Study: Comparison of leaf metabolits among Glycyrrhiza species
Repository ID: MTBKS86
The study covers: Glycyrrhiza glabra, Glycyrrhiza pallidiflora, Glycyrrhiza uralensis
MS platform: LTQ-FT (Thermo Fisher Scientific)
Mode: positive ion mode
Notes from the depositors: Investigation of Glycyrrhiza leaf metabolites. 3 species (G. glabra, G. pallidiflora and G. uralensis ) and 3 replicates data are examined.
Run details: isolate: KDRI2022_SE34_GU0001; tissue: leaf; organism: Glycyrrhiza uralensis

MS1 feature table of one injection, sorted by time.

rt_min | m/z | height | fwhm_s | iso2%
4.50 | 810.417 | 2.2e4 | 13 | -
5.04 | 811.397 | 3.7e4 | 14 | -
5.04 | 304.639 | 3.3e4 | 12 | -
5.08 | 308.000 | 2.6e4 | 9 | -
5.08 | 309.998 | 2.4e4 | 6 | -
5.11 | 378.034 | 1.6e4 | 5 | -
5.14 | 308.001 | 3.2e4 | 25 | -
5.20 | 235.181 | 2.8e4 | 11 | -
5.20 | 666.245 | 1.9e4 | 8 | -
5.22 | 609.256 | 2.3e4 | 27 | -
5.22 | 610.260 | 1.6e4 | 29 | -
5.25 | 1123.679 | 3.2e4 | 11 | -
5.25 | 380.032 | 1.6e4 | 8 | -
5.28 | 271.188 | 2.7e4 | 6 | -
5.30 | 249.206 | 1.6e4 | 16 | -
5.33 | 376.038 | 6.5e4 | 25 | 84
5.33 | 810.416 | 5.2e4 | 16 | -
5.33 | 235.177 | 1.8e4 | 20 | -
5.35 | 235.181 | 4.2e4 | 27 | -
5.35 | 309.998 | 2.4e4 | 24 | -
5.43 | 380.765 | 2.7e4 | 4 | -
5.46 | 432.727 | 4.4e4 | 4 | -
5.46 | 348.766 | 4.3e4 | 6 | -
5.46 | 484.689 | 3.6e4 | 6 | -
5.46 | 310.810 | 3.1e4 | 6 | -
5.46 | 446.733 | 2.8e4 | 6 | -
5.48 | 470.683 | 4.4e4 | 6 | -
5.48 | 606.606 | 4.1e4 | 6 | -
5.48 | 212.842 | 3.5e4 | 8 | -
5.51 | 380.765 | 7.1e4 | 5 | -
5.51 | 1139.653 | 6.9e4 | 18 | 24
5.51 | 296.804 | 6.6e4 | 8 | -
5.51 | 554.645 | 6.6e4 | 8 | -
5.51 | 638.606 | 4.7e4 | 8 | -
5.51 | 556.643 | 4.2e4 | 6 | -
5.51 | 382.763 | 3.1e4 | 6 | -
5.51 | 806.530 | 3.1e4 | 9 | -
5.51 | 722.568 | 3.0e4 | 6 | -
5.51 | 640.604 | 2.6e4 | 8 | -
5.51 | 296.798 | 2.0e4 | 8 | -
5.51 | 287.156 | 1.9e4 | 18 | -
5.51 | 308.001 | 1.9e4 | 8 | -
5.51 | 298.802 | 1.8e4 | 8 | -
5.51 | 622.632 | 1.7e4 | 8 | -
5.53 | 548.688 | 9.2e4 | 6 | -
5.53 | 464.727 | 8.9e4 | 8 | -
5.53 | 632.650 | 8.0e4 | 6 | -
5.53 | 287.162 | 7.0e4 | 12 | -
5.53 | 716.612 | 5.3e4 | 6 | -
5.53 | 800.573 | 4.6e4 | 5 | -
5.53 | 718.609 | 3.8e4 | 8 | -
5.53 | 550.686 | 3.7e4 | 6 | -
5.53 | 634.648 | 3.3e4 | 6 | -
5.53 | 802.571 | 3.1e4 | 5 | -
5.53 | 647.237 | 1.9e4 | 17 | -
5.56 | 460.767 | 5.2e4 | 5 | -
5.56 | 273.137 | 2.1e4 | 12 | -
5.59 | 410.986 | 4.0e4 | 6 | -
5.59 | 746.833 | 4.0e4 | 6 | -
5.59 | 662.870 | 3.2e4 | 6 | -
5.59 | 578.909 | 3.0e4 | 6 | -
5.59 | 442.796 | 2.1e4 | 9 | -
5.59 | 274.874 | 1.7e4 | 14 | -
5.61 | 794.602 | 2.9e4 | 12 | -
5.61 | 504.872 | 2.5e4 | 6 | -
5.61 | 710.751 | 2.4e4 | 6 | -
5.61 | 336.949 | 1.7e4 | 8 | -
5.61 | 794.713 | 1.6e4 | 8 | -
5.61 | 948.564 | 1.5e4 | 9 | -
5.64 | 878.579 | 6.4e4 | 12 | 73
5.64 | 964.538 | 4.5e4 | 10 | -
5.64 | 1048.498 | 4.4e4 | 10 | -
5.64 | 753.635 | 3.4e4 | 6 | -
5.64 | 962.539 | 3.4e4 | 10 | -
5.64 | 669.673 | 3.4e4 | 10 | -
5.64 | 668.674 | 3.0e4 | 9 | -
5.64 | 585.711 | 2.8e4 | 10 | -
5.64 | 882.574 | 2.8e4 | 10 | -
5.64 | 610.719 | 2.7e4 | 12 | -
5.64 | 626.667 | 2.6e4 | 12 | -
5.64 | 966.537 | 2.6e4 | 7 | -
5.64 | 694.681 | 2.4e4 | 12 | -
5.64 | 1130.463 | 2.3e4 | 9 | -
5.64 | 837.596 | 2.3e4 | 9 | -
5.64 | 528.756 | 2.1e4 | 10 | -
5.64 | 862.604 | 2.0e4 | 9 | -
5.64 | 796.573 | 1.9e4 | 10 | -
5.64 | 878.527 | 1.8e4 | 10 | -
5.64 | 1216.422 | 1.6e4 | 8 | -
5.64 | 796.600 | 1.6e4 | 10 | -
5.64 | 359.743 | 1.5e4 | 15 | -
5.64 | 878.560 | 1.5e4 | 10 | -
5.64 | 752.636 | 1.5e4 | 7 | -
5.66 | 794.617 | 9.7e4 | 12 | 57
5.66 | 290.845 | 4.2e4 | 14 | -
5.66 | 206.885 | 4.0e4 | 15 | -
5.66 | 1046.501 | 3.8e4 | 10 | -
5.66 | 630.689 | 3.6e4 | 10 | -
5.66 | 458.756 | 3.4e4 | 14 | -
5.66 | 712.640 | 2.5e4 | 14 | -
5.66 | 714.651 | 2.2e4 | 10 | -
5.66 | 442.796 | 2.0e4 | 7 | -
5.66 | 544.710 | 1.8e4 | 12 | -
5.66 | 1030.528 | 1.5e4 | 9 | -
5.69 | 206.883 | 4.9e4 | 14 | -
5.69 | 542.712 | 4.0e4 | 12 | -
5.69 | 290.850 | 3.8e4 | 12 | -
5.69 | 1052.465 | 3.4e4 | 7 | -
5.69 | 632.659 | 3.2e4 | 4 | -
5.69 | 710.621 | 3.0e4 | 12 | -
5.69 | 546.728 | 3.0e4 | 12 | -
5.69 | 718.619 | 2.8e4 | 6 | -
5.69 | 526.758 | 2.8e4 | 12 | -
5.69 | 208.884 | 2.8e4 | 12 | -
5.69 | 458.765 | 2.7e4 | 12 | -
5.69 | 794.575 | 2.5e4 | 12 | -
5.69 | 292.840 | 2.4e4 | 14 | -
5.69 | 1138.423 | 2.1e4 | 11 | -
5.69 | 778.643 | 1.9e4 | 12 | -
5.69 | 630.677 | 1.9e4 | 6 | -
5.69 | 628.665 | 1.8e4 | 10 | -
5.71 | 292.846 | 9.8e4 | 10 | -
5.71 | 290.841 | 8.1e4 | 14 | -
5.71 | 376.807 | 7.7e4 | 12 | -
5.71 | 374.799 | 5.3e4 | 14 | -
5.71 | 374.805 | 3.8e4 | 10 | -
5.71 | 627.691 | 2.7e4 | 10 | -
5.71 | 712.619 | 2.0e4 | 10 | -
5.71 | 206.887 | 2.0e4 | 14 | -
5.71 | 460.754 | 1.9e4 | 14 | -
5.71 | 462.767 | 1.8e4 | 12 | -
5.71 | 358.835 | 1.5e4 | 15 | -
5.84 | 308.001 | 2.2e4 | 12 | -
5.84 | 235.177 | 1.6e4 | 13 | -
5.87 | 376.038 | 5.8e4 | 10 | -
5.87 | 235.181 | 3.2e4 | 12 | -
5.90 | 235.180 | 2.5e4 | 10 | -
5.90 | 598.139 | 1.6e4 | 9 | -
5.92 | 560.183 | 2.8e4 | 11 | -
5.95 | 557.112 | 3.3e4 | 12 | -
5.99 | 543.133 | 2.2e4 | 15 | -
6.03 | 622.219 | 2.4e4 | 6 | -
6.03 | 504.156 | 1.6e4 | 13 | -
6.07 | 652.230 | 4.6e4 | 11 | -
6.07 | 666.209 | 3.6e4 | 9 | -
6.07 | 476.198 | 2.2e4 | 9 | -
6.07 | 395.094 | 1.9e4 | 9 | -
6.10 | 417.160 | 4.1e4 | 6 | -
6.10 | 381.080 | 4.0e4 | 13 | -
6.10 | 564.192 | 3.9e4 | 9 | -
6.10 | 434.186 | 3.3e4 | 9 | -
6.10 | 504.176 | 3.2e4 | 11 | -
6.10 | 504.186 | 2.8e4 | 9 | -
6.10 | 490.161 | 2.4e4 | 9 | -
6.10 | 439.129 | 2.4e4 | 11 | -
6.10 | 455.102 | 2.2e4 | 9 | -
6.10 | 439.138 | 1.9e4 | 11 | -
6.18 | 379.121 | 6.6e4 | 15 | -
6.18 | 395.095 | 6.4e4 | 13 | -
6.18 | 365.106 | 3.3e4 | 15 | -
6.18 | 735.254 | 2.5e4 | 9 | -
6.18 | 374.156 | 1.8e4 | 15 | -
6.18 | 699.256 | 1.7e4 | 9 | -
6.18 | 293.063 | 1.5e4 | 15 | -
6.22 | 1189.436 | 3.1e4 | 13 | -
6.25 | 380.032 | 1.8e4 | 15 | -
6.25 | 304.092 | 1.7e4 | 8 | -
6.28 | 527.140 | 1.8e4 | 20 | -
6.32 | 378.035 | 8.5e4 | 25 | -
6.32 | 543.132 | 8.0e4 | 8 | -
6.32 | 721.238 | 4.2e4 | 8 | -
6.32 | 522.186 | 3.2e4 | 13 | -
6.32 | 652.230 | 3.2e4 | 8 | -
6.32 | 522.194 | 2.9e4 | 15 | -
6.32 | 1031.329 | 2.7e4 | 14 | -
6.32 | 366.108 | 2.3e4 | 8 | -
6.32 | 1123.680 | 1.5e4 | 12 | -
6.35 | 864.320 | 4.1e4 | 12 | -
6.35 | 533.155 | 3.9e4 | 12 | -
6.35 | 381.070 | 3.5e4 | 20 | -
6.35 | 343.123 | 2.7e4 | 8 | -
6.38 | 1049.339 | 7.1e4 | 17 | -
6.38 | 702.254 | 5.9e4 | 18 | -
6.38 | 308.001 | 3.4e4 | 16 | -
6.38 | 704.214 | 2.7e4 | 15 | -
6.38 | 351.124 | 1.8e4 | 6 | -
6.38 | 1046.332 | 1.7e4 | 12 | -
6.38 | 875.775 | 1.5e4 | 8 | -
6.38 | 703.237 | 1.5e4 | 17 | -
6.42 | 360.147 | 8.5e4 | 18 | 19
6.42 | 325.106 | 5.3e4 | 10 | -
6.42 | 235.180 | 4.7e4 | 15 | -
6.42 | 684.257 | 3.7e4 | 8 | -
6.42 | 689.211 | 2.4e4 | 8 | -
6.42 | 446.187 | 2.2e4 | 8 | -
6.42 | 667.229 | 2.1e4 | 8 | -
6.42 | 524.165 | 1.7e4 | 8 | -
6.42 | 1206.435 | 1.6e4 | 12 | -
6.42 | 847.292 | 1.5e4 | 10 | -
6.45 | 707.189 | 6.0e4 | 20 | -
